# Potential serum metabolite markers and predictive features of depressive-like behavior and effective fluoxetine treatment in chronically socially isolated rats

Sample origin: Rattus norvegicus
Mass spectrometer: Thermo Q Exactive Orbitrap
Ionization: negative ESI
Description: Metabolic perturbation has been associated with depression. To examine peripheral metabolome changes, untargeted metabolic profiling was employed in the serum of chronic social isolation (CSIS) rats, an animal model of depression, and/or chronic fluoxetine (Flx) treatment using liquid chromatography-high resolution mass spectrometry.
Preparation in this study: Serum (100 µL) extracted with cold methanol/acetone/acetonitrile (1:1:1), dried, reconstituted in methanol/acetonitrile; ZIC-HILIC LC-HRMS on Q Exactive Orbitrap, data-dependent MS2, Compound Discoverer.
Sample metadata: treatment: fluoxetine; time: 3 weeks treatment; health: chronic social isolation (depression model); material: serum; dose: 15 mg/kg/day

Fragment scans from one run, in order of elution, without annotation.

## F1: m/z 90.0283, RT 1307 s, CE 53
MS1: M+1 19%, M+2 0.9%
# Mass;rel_int
90.028;1000
70.208;48
59.523;47
78.069;46
54.388;40

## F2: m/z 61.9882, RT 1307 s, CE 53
# Mass;rel_int
61.988;1000

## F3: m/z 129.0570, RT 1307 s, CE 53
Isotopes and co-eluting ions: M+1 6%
# Mass;rel_int
84.944;1000
74.386;627
53.309;612
96.835;611
51.761;581
75.399;562

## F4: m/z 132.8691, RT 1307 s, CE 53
# Mass;rel_int
132.869;1000
118.945;99
77.188;90
88.872;88
54.662;82

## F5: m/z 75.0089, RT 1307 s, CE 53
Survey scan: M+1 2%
# Mass;rel_int
75.009;1000
59.216;107
72.267;97

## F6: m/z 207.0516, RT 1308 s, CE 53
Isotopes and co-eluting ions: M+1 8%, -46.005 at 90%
# Mass;rel_int
91.975;1000
192.149;990
98.937;963
110.147;917

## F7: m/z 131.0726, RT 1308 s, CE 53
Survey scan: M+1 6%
# Mass;rel_int
85.066;1000
125.015;563
131.073;534
61.032;505
79.987;423

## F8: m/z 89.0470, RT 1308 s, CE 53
# Mass;rel_int
71.014;1000
87.009;665

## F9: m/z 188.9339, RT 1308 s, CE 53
# Mass;rel_int
83.738;1000
72.939;930
91.717;846

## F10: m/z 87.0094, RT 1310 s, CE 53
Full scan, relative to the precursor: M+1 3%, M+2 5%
# Mass;rel_int
87.009;1000
77.693;304

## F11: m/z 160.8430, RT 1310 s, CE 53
# Mass;rel_int
160.844;1000
73.030;260
81.057;190
131.066;174
158.857;164

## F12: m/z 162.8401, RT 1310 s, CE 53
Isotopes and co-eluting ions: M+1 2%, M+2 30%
# Mass;rel_int
162.840;1000
154.948;204
127.484;193
120.354;189
61.709;188
79.585;184
79.098;160

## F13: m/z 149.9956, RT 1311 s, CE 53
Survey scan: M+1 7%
# Mass;rel_int
149.996;1000
57.195;614
81.704;605
81.389;600
51.611;582
51.661;552

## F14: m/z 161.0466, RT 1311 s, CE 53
# Mass;rel_int
85.030;1000
99.088;956
83.027;923
52.012;921
56.028;855

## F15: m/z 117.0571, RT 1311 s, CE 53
# Mass;rel_int
99.927;1000
117.056;521
91.974;499

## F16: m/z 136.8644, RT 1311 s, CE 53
# Mass;rel_int
93.036;1000
136.864;630
126.102;231
127.062;182

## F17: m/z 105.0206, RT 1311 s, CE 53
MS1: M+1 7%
# Mass;rel_int
87.033;1000
73.791;843
79.871;840

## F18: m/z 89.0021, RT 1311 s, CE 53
# Mass;rel_int
71.014;1000
87.009;645
72.993;159

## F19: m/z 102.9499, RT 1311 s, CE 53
# Mass;rel_int
59.014;1000
73.030;724
57.034;518
92.957;283

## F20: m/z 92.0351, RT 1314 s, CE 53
# Mass;rel_int
92.035;1000
60.814;89
89.190;83
85.178;82
74.024;82
52.507;76

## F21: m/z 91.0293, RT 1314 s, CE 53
# Mass;rel_int
91.029;1000
71.369;307
50.391;283
80.646;274
77.058;265
70.869;253

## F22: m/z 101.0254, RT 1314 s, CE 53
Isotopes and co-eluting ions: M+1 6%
# Mass;rel_int
73.030;1000
53.528;521
50.032;513
72.556;509
52.931;505
70.387;473

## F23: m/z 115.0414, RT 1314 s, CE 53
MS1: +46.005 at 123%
# Mass;rel_int
91.975;1000
70.690;836
58.800;809
52.351;771
51.668;740

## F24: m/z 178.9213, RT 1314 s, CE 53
# Mass;rel_int
57.975;1000
132.148;729
167.121;634
106.054;557
53.981;533

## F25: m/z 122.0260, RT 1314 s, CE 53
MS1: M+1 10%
# Mass;rel_int
122.026;1000
61.988;700
94.031;583
65.019;398
74.899;380
60.916;361

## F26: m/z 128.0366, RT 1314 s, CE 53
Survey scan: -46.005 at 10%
# Mass;rel_int
128.037;1000
92.943;758
62.861;672
73.686;631
62.868;625
110.432;600
65.469;500

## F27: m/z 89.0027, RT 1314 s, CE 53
# Mass;rel_int
71.014;1000
87.010;603
72.993;156

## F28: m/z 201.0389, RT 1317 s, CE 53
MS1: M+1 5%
# Mass;rel_int
89.025;1000
194.707;180
83.852;177
67.840;162
140.867;160
59.231;137

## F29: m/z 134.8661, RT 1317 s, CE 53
# Mass;rel_int
134.867;1000
89.593;105
98.130;101
63.307;98
75.374;93

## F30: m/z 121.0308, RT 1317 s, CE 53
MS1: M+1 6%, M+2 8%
# Mass;rel_int
121.031;1000
91.973;160
93.970;149
77.100;141
58.069;128

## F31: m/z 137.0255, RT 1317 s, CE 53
# Mass;rel_int
93.035;1000
63.019;154
62.919;151
52.906;146

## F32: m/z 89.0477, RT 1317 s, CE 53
# Mass;rel_int
71.014;1000
87.009;647

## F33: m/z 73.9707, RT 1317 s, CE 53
# Mass;rel_int
66.941;1000
58.886;822
62.093;742
51.162;723
57.347;705

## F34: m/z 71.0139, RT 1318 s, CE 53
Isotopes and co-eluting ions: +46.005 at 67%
# Mass;rel_int
71.014;1000
63.807;325

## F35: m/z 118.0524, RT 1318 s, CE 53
# Mass;rel_int
74.025;1000
101.000;852
103.271;841
62.818;777
67.708;750
65.238;681
57.437;659

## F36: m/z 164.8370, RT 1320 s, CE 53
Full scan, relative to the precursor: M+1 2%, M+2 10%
# Mass;rel_int
135.497;1000
164.836;951
70.294;934
77.434;875
53.733;858
64.084;850
57.488;751

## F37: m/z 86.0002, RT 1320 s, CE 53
# Mass;rel_int
86.000;1000
81.738;664

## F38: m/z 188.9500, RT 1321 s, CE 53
# Mass;rel_int
111.909;1000
51.047;775
75.080;735
55.924;667

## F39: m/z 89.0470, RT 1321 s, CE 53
# Mass;rel_int
71.014;1000
87.009;762

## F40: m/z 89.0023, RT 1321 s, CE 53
# Mass;rel_int
71.014;1000
87.009;740

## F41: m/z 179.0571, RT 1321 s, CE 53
# Mass;rel_int
129.277;1000
61.871;859
59.574;849
82.020;818

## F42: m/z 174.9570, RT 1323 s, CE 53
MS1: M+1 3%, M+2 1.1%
# Mass;rel_int
146.962;1000
118.968;717
90.972;307
102.134;77
103.944;76

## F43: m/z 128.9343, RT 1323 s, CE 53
# Mass;rel_int
84.944;1000
116.624;583
80.856;573
94.086;518
62.440;506
52.252;419

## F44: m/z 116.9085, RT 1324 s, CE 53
# Mass;rel_int
99.927;1000
73.030;490
71.050;473
59.014;352

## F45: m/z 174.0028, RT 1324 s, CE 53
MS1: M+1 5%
# Mass;rel_int
61.988;1000
91.977;74
90.070;66
68.079;61

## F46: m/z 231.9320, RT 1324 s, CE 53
# Mass;rel_int
83.192;1000
55.280;854
146.625;798
100.632;730

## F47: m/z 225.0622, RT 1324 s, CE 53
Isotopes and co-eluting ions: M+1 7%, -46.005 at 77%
# Mass;rel_int
149.433;1000
83.480;907
143.445;772
92.627;763
51.229;692
72.858;654

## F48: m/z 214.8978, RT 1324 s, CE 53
# Mass;rel_int
98.667;1000
183.737;901
106.251;853
94.127;779
106.345;773
50.825;769
52.776;613

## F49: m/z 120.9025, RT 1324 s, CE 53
# Mass;rel_int
91.976;1000
110.024;808
74.911;792

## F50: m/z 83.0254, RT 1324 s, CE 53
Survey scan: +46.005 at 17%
# Mass;rel_int
83.025;1000
50.608;522
51.229;506
72.740;476

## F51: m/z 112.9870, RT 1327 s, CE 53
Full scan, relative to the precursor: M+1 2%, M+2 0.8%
# Mass;rel_int
68.996;1000
108.981;125
79.315;110
56.256;106
52.143;92
50.210;86
